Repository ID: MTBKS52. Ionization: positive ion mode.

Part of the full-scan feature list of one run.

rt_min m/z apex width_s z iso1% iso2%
16.35 700.684 1.7e1 7 - - -
16.35 149.932 9.1e0 5 - - -
16.35 733.763 9.1e0 4 - - -
16.36 595.599 2.9e1 7 - - -
16.36 560.528 2.8e1 4 - - -
16.36 512.524 2.5e1 3 - - -
16.36 549.508 2.5e1 6 - - -
16.36 587.530 2.1e1 9 - - -
16.37 554.556 4.3e1 5 - - -
16.37 692.685 3.2e1 4 - - -
16.37 621.602 3.2e1 19 - - -
16.37 136.024 3.1e1 19 - - -
16.37 102.129 3.1e1 24 - - -
16.37 649.641 2.7e1 10 - - -
16.37 716.708 2.0e1 5 - - -
16.37 539.537 1.8e1 5 - - -
16.37 583.491 1.4e1 3 - - -
16.37 669.575 1.2e1 5 - - -
16.37 585.622 1.1e1 7 - - -
16.38 622.630 3.8e1 2 - - -
16.38 623.633 2.9e1 5 - - -
16.38 496.488 2.4e1 4 - - -
16.38 704.704 2.2e1 7 - - -
16.38 112.087 1.8e1 9 - - -
16.38 223.992 1.4e1 4 - - -
16.39 644.611 3.4e1 5 - - -
16.39 537.510 2.9e1 4 - - -
16.39 675.644 1.8e1 4 - - -
16.39 182.964 1.8e1 6 - - -
16.39 124.092 1.0e1 11 - - -
16.40 536.516 3.5e1 8 - - -
16.40 617.586 2.9e1 9 - - -
16.40 607.590 2.9e1 4 - - -
16.41 636.642 4.5e1 11 - - -
16.41 103.958 2.6e1 20 - - -
16.41 520.479 2.1e1 5 - - -
16.41 589.555 2.0e1 6 - - -
16.41 532.487 2.0e1 4 - - -
16.41 527.540 1.9e1 4 - - -
16.41 638.219 1.7e1 3 - - -
16.41 171.154 1.6e1 3 - - -
16.41 475.410 8.1e0 6 - - -
16.41 447.353 8.1e0 3 - - -
16.41 745.732 7.1e0 5 - - -
16.41 538.528 4.2e1 3 - - -
16.41 652.662 3.6e1 6 - - -
16.41 548.515 3.4e1 12 - - -
16.41 542.561 2.0e1 5 - - -
16.41 145.962 2.0e1 4 - - -
16.41 257.143 1.2e1 6 - - -
16.41 527.422 7.1e0 4 - - -
16.42 600.549 2.7e1 8 - - -
16.42 555.562 2.0e1 5 - - -
16.43 590.563 3.8e1 3 - - -
16.43 184.986 3.1e1 4 - - -
16.43 494.473 1.9e1 7 - - -
16.43 571.484 1.4e1 4 - - -
16.43 147.932 7.1e0 4 - - -
16.44 577.552 3.0e1 5 - - -
16.44 637.641 2.3e1 4 - - -
16.44 141.000 2.1e1 4 - - -
16.44 663.473 1.7e1 4 - - -
16.44 629.574 1.5e1 5 - - -
16.44 519.467 1.4e1 6 - - -
16.44 682.611 1.2e1 6 - - -
16.45 579.564 3.2e1 6 - - -
16.45 690.684 2.5e1 8 - - -
16.45 498.492 2.3e1 5 - - -
16.45 186.981 1.5e1 3 - - -
16.45 529.448 1.3e1 4 - - -
16.45 149.020 1.2e1 4 - - -
16.45 105.948 1.1e1 7 - - -
16.45 927.290 1.1e1 4 - - -
16.45 585.489 1.1e1 4 - - -
16.46 551.531 2.6e1 10 - - -
16.46 549.516 2.6e1 7 - - -
16.46 701.644 1.8e1 5 - - -
16.46 182.969 1.4e1 4 - - -
16.46 223.996 1.2e1 4 - - -
16.46 582.588 4.4e1 6 - - -
16.46 642.587 2.4e1 5 - - -
16.46 525.512 1.9e1 5 - - -
16.46 113.022 1.0e1 6 - - -
16.46 105.960 1.0e1 4 - - -
16.46 453.419 7.1e0 5 - - -
16.47 602.563 3.7e1 8 - - -
16.47 670.628 2.6e1 3 - - -
16.47 513.523 8.1e0 3 - - -
16.48 644.600 3.4e1 7 - - -
16.48 623.629 3.0e1 4 - - -
16.48 484.486 1.7e1 6 - - -
16.48 111.522 1.5e1 6 - - -
16.48 693.704 1.5e1 5 - - -
16.49 564.545 4.4e1 8 - - -
16.49 553.542 3.1e1 4 - - -
16.49 579.555 3.0e1 7 - - -
16.49 182.193 2.8e1 8 - - -
16.49 607.585 2.6e1 5 - - -
16.49 626.205 1.7e1 5 - - -
16.49 744.561 1.1e1 6 - - -
